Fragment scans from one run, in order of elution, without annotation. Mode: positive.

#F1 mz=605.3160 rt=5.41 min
peak_mz	Intensity %
79.0566	2
96.0838	3
120.0844	6
124.0795	17
138.0954	4
166.0904	2
180.1075	100
228.0951	2
243.1198	10
285.1328	4
301.1646	2
303.1432	16
303.1795	36
518.0826	2

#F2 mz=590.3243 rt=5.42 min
peak_mz	Intensity %
164.0756	16
299.1471	15
333.1938	39
334.1970	24
343.1758	24
346.2021	67
347.2067	51
348.2185	19
406.2234	21
407.2278	20
464.2339	58
465.2364	84
466.2425	39
590.3245	100

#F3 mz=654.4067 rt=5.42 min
peak_mz	Intensity %
79.0562	2
99.0010	2
101.0595	2
120.0845	4
124.0794	16
138.0950	5
164.0753	7
168.1206	2
180.1075	100
181.1103	3
303.1799	47
317.1581	3
484.2576	10
609.3425	6

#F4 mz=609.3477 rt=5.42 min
peak_mz	Intensity %
96.0837	2
120.0845	4
121.0922	3
124.0796	22
136.0801	4
136.1165	3
138.0957	7
164.0757	9
180.1075	100
182.0870	3
287.1478	5
303.1797	45
317.1580	3
484.2590	11

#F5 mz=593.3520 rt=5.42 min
peak_mz	Intensity %
136.0800	14
164.0757	15
180.1076	10
211.1294	15
212.1375	9
225.1456	11
270.1444	7
271.1525	9
285.1686	36
343.1755	50
344.1830	100
468.2629	13
469.2713	9
593.3507	81

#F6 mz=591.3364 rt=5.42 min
peak_mz	Intensity %
136.0800	19
164.0757	16
180.1073	6
211.1296	8
225.1456	6
269.1363	3
283.1527	4
299.1488	17
299.1836	3
301.1645	2
343.1755	100
466.2475	19
467.2545	4
591.3353	55

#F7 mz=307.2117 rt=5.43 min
peak_mz	Intensity %
55.0198	2
55.0562	10
83.0881	12
105.0734	3
109.0920	2
119.0893	3
122.1002	76
126.0954	8
136.1167	3
164.1121	14
182.1233	100
247.1880	19
289.1996	4
307.2109	19

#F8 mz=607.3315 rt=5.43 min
peak_mz	Intensity %
120.0842	5
121.0923	3
122.0636	2
124.0796	22
136.0798	2
138.0957	10
164.0753	5
180.1075	100
181.1105	2
287.1485	3
303.1795	40
345.1530	2
359.1707	3
482.2422	8

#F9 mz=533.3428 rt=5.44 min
peak_mz	Intensity %
81.0724	11
95.0884	11
105.0731	13
107.0888	10
119.0893	13
126.0259	100
157.1069	11
159.1217	16
161.1370	10
319.2527	11
337.2627	21
462.2816	69
480.2928	75
498.3034	12

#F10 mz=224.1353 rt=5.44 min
peak_mz	Intensity %
58.0671	17
60.0828	7
79.0567	23
91.0570	19
93.0728	67
95.0521	6
105.0481	3
113.9672	5
119.0526	10
121.0686	26
155.9796	5
159.9738	4
165.0598	44
224.1349	100

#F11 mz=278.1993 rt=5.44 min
peak_mz	Intensity %
84.0834	12
91.0571	48
105.0732	38
117.0735	34
129.0739	6
155.0904	13
178.0831	6
179.0907	7
191.0914	21
204.0996	6
205.1081	10
218.1156	13
233.1394	29
278.1988	100

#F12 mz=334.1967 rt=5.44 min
peak_mz	Intensity %
55.0561	19
57.0355	19
69.0721	25
79.0566	21
81.0723	21
91.0570	19
93.0727	19
95.0885	35
97.0678	100
101.0629	33
109.0683	20
111.0838	19
113.0634	35
131.0743	28

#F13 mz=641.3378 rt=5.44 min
peak_mz	Intensity %
84.0471	22
108.0842	26
112.0428	66
124.0795	23
148.0802	50
150.0963	24
162.0965	37
166.0915	100
180.1075	38
305.1223	40
412.2009	22
430.2099	67
432.2265	22
641.3368	23

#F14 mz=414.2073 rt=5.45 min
peak_mz	Intensity %
69.0720	6
81.0725	4
95.0884	9
123.0844	11
123.1205	4
126.0259	27
151.0801	100
177.0963	4
191.1127	14
264.1347	5
271.1789	6
276.1350	5
289.1882	11
414.2075	4

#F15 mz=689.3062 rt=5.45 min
peak_mz	Intensity %
120.0846	3
124.0795	3
138.0956	4
162.0965	7
180.1075	62
225.1090	3
239.1253	5
240.1325	4
257.1365	4
283.1148	3
299.1480	100
300.1503	3
305.1951	12
591.3348	6

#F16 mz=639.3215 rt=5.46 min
peak_mz	Intensity %
84.0469	12
106.0684	23
112.0428	39
124.0796	21
148.0803	51
166.0914	100
180.1078	20
259.1154	12
273.1672	20
287.1115	17
305.1228	51
412.1998	24
430.2104	63
639.3217	23

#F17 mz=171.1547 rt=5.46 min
peak_mz	Intensity %
55.0563	18
72.0466	100
83.0880	28
88.9115	3
89.0737	99
93.0723	3
100.1147	7
167.1721	4
171.1545	92

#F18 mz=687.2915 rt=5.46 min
peak_mz	Intensity %
108.0839	8
112.0428	14
124.0798	15
148.0797	7
162.0962	23
166.0915	15
180.1074	70
206.0875	12
297.1339	30
299.1481	100
303.1795	40
464.2319	24
589.3196	34
642.3398	10

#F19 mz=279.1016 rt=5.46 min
peak_mz	Intensity %
91.0570	29
105.0731	19
108.0475	8
117.0734	13
124.0904	10
149.0279	51
191.0912	12
192.0950	8
201.0526	30
204.0503	14
219.0636	37
233.1413	10
234.1428	8
279.1014	100

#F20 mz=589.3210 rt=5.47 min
peak_mz	Intensity %
211.1288	9
299.1484	17
301.1639	7
318.1696	10
332.1860	8
333.1931	44
346.2016	78
348.2171	29
392.2053	8
405.2162	8
406.2250	17
464.2319	89
465.2394	40
589.3196	100

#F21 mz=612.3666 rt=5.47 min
peak_mz	Intensity %
120.0845	4
124.0794	5
126.0258	8
138.0959	6
180.1075	100
181.1109	29
303.1791	11
304.1827	5
305.1951	5
306.1982	3
337.2633	4
462.2810	11
480.2916	6
498.3037	6

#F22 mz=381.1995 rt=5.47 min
peak_mz	Intensity %
57.0719	8
81.0723	9
85.0133	13
85.1039	9
95.0885	12
99.0293	7
126.0258	75
168.0377	14
169.1098	100
183.1257	7
211.1218	15
304.1674	9
336.1396	48
381.1987	16

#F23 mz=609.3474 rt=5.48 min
peak_mz	Intensity %
120.0845	4
121.0924	3
124.0797	22
136.0798	3
136.1164	4
138.0956	6
164.0757	10
180.1076	100
182.0869	3
287.1476	6
303.1797	44
466.2481	2
484.2592	12
591.3322	3

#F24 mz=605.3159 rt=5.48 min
peak_mz	Intensity %
120.0843	5
121.0922	3
124.0796	22
134.1012	3
136.1159	3
138.0953	6
180.1075	100
243.1205	7
255.1203	4
285.1325	6
301.1644	13
303.1431	12
303.1797	40
480.2271	11

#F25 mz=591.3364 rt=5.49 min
peak_mz	Intensity %
136.0800	17
164.0757	17
180.1074	7
211.1297	8
225.1452	7
256.1283	2
269.1359	3
283.1526	4
299.1484	18
301.1640	5
343.1756	100
466.2475	20
467.2543	4
591.3352	53

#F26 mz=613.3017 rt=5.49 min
peak_mz	Intensity %
126.0259	73
159.1218	13
180.1075	47
181.1108	17
199.1539	12
208.0703	14
209.1388	23
227.1499	19
319.2519	21
337.2624	32
462.2810	100
480.2919	57
498.3035	40
516.3147	18

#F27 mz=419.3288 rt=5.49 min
peak_mz	Intensity %
57.0719	47
57.9413	4
71.0878	100
79.0568	6
81.0724	5
85.1039	59
87.9103	4
127.1521	7
149.0279	81
232.9449	5

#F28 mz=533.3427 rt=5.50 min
peak_mz	Intensity %
105.0731	13
107.0888	11
126.0259	81
157.1060	11
159.1217	15
199.1544	14
208.0706	11
209.1386	18
227.1501	13
319.2523	15
337.2627	29
462.2812	100
480.2925	68
498.3041	18

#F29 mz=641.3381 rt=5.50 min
peak_mz	Intensity %
84.0469	29
108.0842	47
112.0428	100
124.0796	37
148.0801	49
150.0960	49
162.0964	39
166.0915	80
180.1074	64
206.0871	26
305.1226	41
430.2101	65
432.2260	52
641.3367	47

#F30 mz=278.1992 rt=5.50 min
peak_mz	Intensity %
84.0835	11
91.0571	44
105.0732	33
117.0735	33
129.0740	6
155.0905	9
178.0828	6
191.0915	20
205.1069	7
218.1152	11
232.1480	7
233.1397	26
260.1436	6
278.1988	100

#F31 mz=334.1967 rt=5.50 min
peak_mz	Intensity %
55.0562	19
59.0511	15
69.0719	23
79.0566	17
81.0724	15
95.0883	27
97.0678	100
101.0630	42
109.0682	19
113.0634	38
115.0789	21
123.0846	15
131.0748	22
149.0643	19

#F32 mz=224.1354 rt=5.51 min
peak_mz	Intensity %
58.0672	13
60.0829	8
79.0567	20
91.0571	18
93.0728	61
95.0521	4
105.0482	4
113.9674	3
119.0532	7
121.0687	23
141.9626	3
155.9798	4
165.0598	38
224.1351	100

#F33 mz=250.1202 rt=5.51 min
peak_mz	Intensity %
69.0721	26
109.0544	2
134.0502	23
140.0327	1
152.0614	3
165.0282	9
167.0315	2
182.0552	100
194.0555	15
250.1196	64

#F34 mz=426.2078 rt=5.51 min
peak_mz	Intensity %
55.0562	6
67.0564	7
93.0729	7
109.1047	11
126.0258	11
137.1005	14
149.1010	9
165.0961	100
177.0965	8
189.0968	9
203.1130	27
283.1779	12
301.1893	32
426.2071	29

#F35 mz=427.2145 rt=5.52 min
peak_mz	Intensity %
109.1045	5
126.0259	15
136.0926	6
137.1004	14
164.0885	12
165.0962	100
166.0995	15
176.0884	6
203.1134	7
204.1167	5
205.1292	5
301.1885	5
302.1943	15
427.2148	59

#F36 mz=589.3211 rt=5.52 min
peak_mz	Intensity %
211.1291	8
297.1331	7
299.1482	14
318.1697	11
332.1865	7
333.1936	53
346.2018	100
348.2172	31
392.2095	13
405.2181	10
406.2245	26
464.2322	90
465.2398	49
589.3198	100

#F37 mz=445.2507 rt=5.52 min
peak_mz	Intensity %
67.0564	2
69.0720	2
81.0724	3
95.0884	2
107.0888	2
109.1046	6
119.0890	2
123.1207	5
126.0259	4
137.1004	9
165.0961	100
166.0994	2
276.1354	14
428.2229	10

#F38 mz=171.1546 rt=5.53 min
peak_mz	Intensity %
55.0563	20
72.0466	100
83.0881	25
89.0737	83
100.1150	5
125.0998	4
148.9817	5
171.1546	86

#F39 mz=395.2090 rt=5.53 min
peak_mz	Intensity %
96.0836	9
120.0845	15
121.0926	5
124.0797	26
197.0895	6
198.0980	19
212.1134	41
226.1296	42
254.1252	8
255.0969	5
270.1205	6
271.1285	94
272.1365	68
395.2083	100

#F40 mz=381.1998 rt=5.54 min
peak_mz	Intensity %
57.0718	8
67.0564	10
81.0724	12
85.0133	10
85.1037	14
93.0727	6
95.0884	11
126.0260	65
168.0377	13
169.1099	100
183.1256	6
211.1215	14
336.1403	46
381.1969	16

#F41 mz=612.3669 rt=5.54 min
peak_mz	Intensity %
120.0847	5
124.0795	4
126.0258	11
138.0957	7
180.1075	100
181.1109	28
209.1387	4
303.1793	7
304.1835	4
305.1948	5
337.2632	4
462.2826	13
480.2932	8
498.3068	6

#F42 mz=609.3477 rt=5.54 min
peak_mz	Intensity %
124.0796	12
138.0956	9
166.0916	9
180.1075	100
287.1483	7
301.1644	6
303.1791	17
305.1595	7
319.1747	11
343.1738	9
347.1705	11
466.2467	11
468.2647	7
591.3336	9

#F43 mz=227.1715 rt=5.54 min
peak_mz	Intensity %
57.0719	18
68.9993	2
69.0720	3
107.0888	2
109.0684	1
111.0839	2
121.1049	2
123.0843	2
125.1000	5
135.0843	2
153.0957	10
167.1120	2
209.1601	100
227.1708	5

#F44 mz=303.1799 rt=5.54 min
peak_mz	Intensity %
79.0567	3
81.0724	2
96.0839	5
120.0847	8
121.0923	7
124.0796	32
134.1009	2
136.1161	3
137.0639	6
138.0956	9
180.1074	100
203.1831	2
243.1570	4
303.1792	11

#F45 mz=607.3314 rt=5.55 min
peak_mz	Intensity %
106.0685	10
124.0795	11
148.0803	43
166.0915	100
180.1074	47
181.1113	7
197.0879	5
273.1681	6
291.1790	39
301.1645	8
303.1809	13
305.1584	5
359.1710	10
482.2424	8

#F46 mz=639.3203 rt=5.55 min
peak_mz	Intensity %
108.0480	7
112.0426	4
120.0844	6
124.0797	6
138.0958	5
148.0802	13
166.0916	19
168.0705	5
180.1075	100
301.1634	5
305.1220	6
347.1701	41
430.2102	9
639.3175	5

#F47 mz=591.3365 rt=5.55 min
peak_mz	Intensity %
136.0799	19
164.0757	17
180.1074	8
211.1294	8
225.1453	7
269.1361	3
283.1527	5
299.1480	3
301.1633	2
303.1783	2
343.1755	100
466.2479	8
467.2558	5
591.3352	41

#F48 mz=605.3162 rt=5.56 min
peak_mz	Intensity %
120.0847	4
124.0796	21
134.1005	3
138.0958	6
180.1076	100
228.0968	5
243.1208	10
255.1201	4
285.1324	5
301.1267	4
301.1645	8
303.1439	10
303.1797	37
480.2258	8

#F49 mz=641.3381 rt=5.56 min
peak_mz	Intensity %
108.0841	29
112.0428	51
124.0797	32
150.0961	32
162.0965	33
166.0914	26
180.1075	100
206.0874	21
216.1092	18
303.1790	39
308.1223	23
398.2185	19
430.2108	16
432.2264	28

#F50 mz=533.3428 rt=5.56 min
peak_mz	Intensity %
81.0723	16
93.0728	11
95.0886	11
105.0731	13
119.0893	13
126.0258	100
147.1213	11
159.1216	16
209.1387	15
319.2518	14
337.2624	26
462.2813	84
480.2917	68
498.3036	17

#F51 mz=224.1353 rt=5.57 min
peak_mz	Intensity %
58.0672	14
60.0828	8
79.0566	22
91.0570	20
93.0728	67
95.0519	4
105.0482	4
113.9671	5
119.0528	9
121.0686	24
155.9789	4
165.0597	41
200.9787	3
224.1349	100

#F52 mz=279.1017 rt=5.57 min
peak_mz	Intensity %
91.0569	8
105.0731	7
108.0476	10
117.0735	7
124.0906	11
149.0279	51
156.0161	5
173.0575	4
191.0913	5
201.0527	22
204.0502	11
219.0636	38
234.1432	4
279.1014	100

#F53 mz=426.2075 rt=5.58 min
peak_mz	Intensity %
67.0564	8
109.1045	9
126.0260	14
137.0636	12
137.1004	14
149.1007	10
165.0961	100
177.0969	10
189.0968	9
203.1125	26
205.1291	9
283.1782	15
301.1896	40
426.2068	35

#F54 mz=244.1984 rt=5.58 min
peak_mz	Intensity %
55.0561	8
57.0718	6
67.0564	6
69.0720	9
81.0725	15
83.0881	16
93.0725	5
95.0884	11
97.1042	8
107.0886	7
121.1050	8
163.1530	7
180.1801	20
226.1870	100

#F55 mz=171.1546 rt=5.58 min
peak_mz	Intensity %
55.0562	23
57.0716	3
72.0466	99
83.0880	29
89.0737	86
100.1151	7
140.1639	3
148.9815	4
171.1545	100

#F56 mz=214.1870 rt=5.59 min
peak_mz	Intensity %
55.0562	15
67.0564	36
69.0721	16
81.0724	41
83.0881	15
85.0674	11
95.0885	100
97.0678	9
109.1044	22
133.1053	8
161.1376	28
179.1483	18
197.1596	12
214.1864	8

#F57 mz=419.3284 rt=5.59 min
peak_mz	Intensity %
57.0719	50
66.9250	4
71.0878	100
85.1039	49
110.0195	4
121.0323	23
127.1521	8
149.0282	81
258.8097	4
287.7880	4

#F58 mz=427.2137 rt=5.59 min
peak_mz	Intensity %
69.0721	9
79.0567	10
109.1045	10
119.0895	10
123.0592	22
126.0258	15
137.1000	10
164.0883	12
165.0961	100
166.0995	14
203.1129	10
302.1937	10
307.0536	12
427.2148	63

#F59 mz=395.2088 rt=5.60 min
peak_mz	Intensity %
81.0724	9
107.0525	16
120.0843	14
124.0795	29
165.0240	9
198.0972	14
212.1134	35
226.1297	47
254.1259	9
270.1220	6
271.1284	100
272.1364	66
301.0795	13
395.2081	93

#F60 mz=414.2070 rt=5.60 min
peak_mz	Intensity %
67.0565	5
69.0721	5
81.0723	7
95.0883	8
107.0522	5
123.0842	11
126.0259	27
151.0801	100
191.1129	14
264.1341	8
271.1774	8
276.1358	6
289.1879	13
414.2070	4

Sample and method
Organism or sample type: Mus musculus
MS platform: Q Exactive
Study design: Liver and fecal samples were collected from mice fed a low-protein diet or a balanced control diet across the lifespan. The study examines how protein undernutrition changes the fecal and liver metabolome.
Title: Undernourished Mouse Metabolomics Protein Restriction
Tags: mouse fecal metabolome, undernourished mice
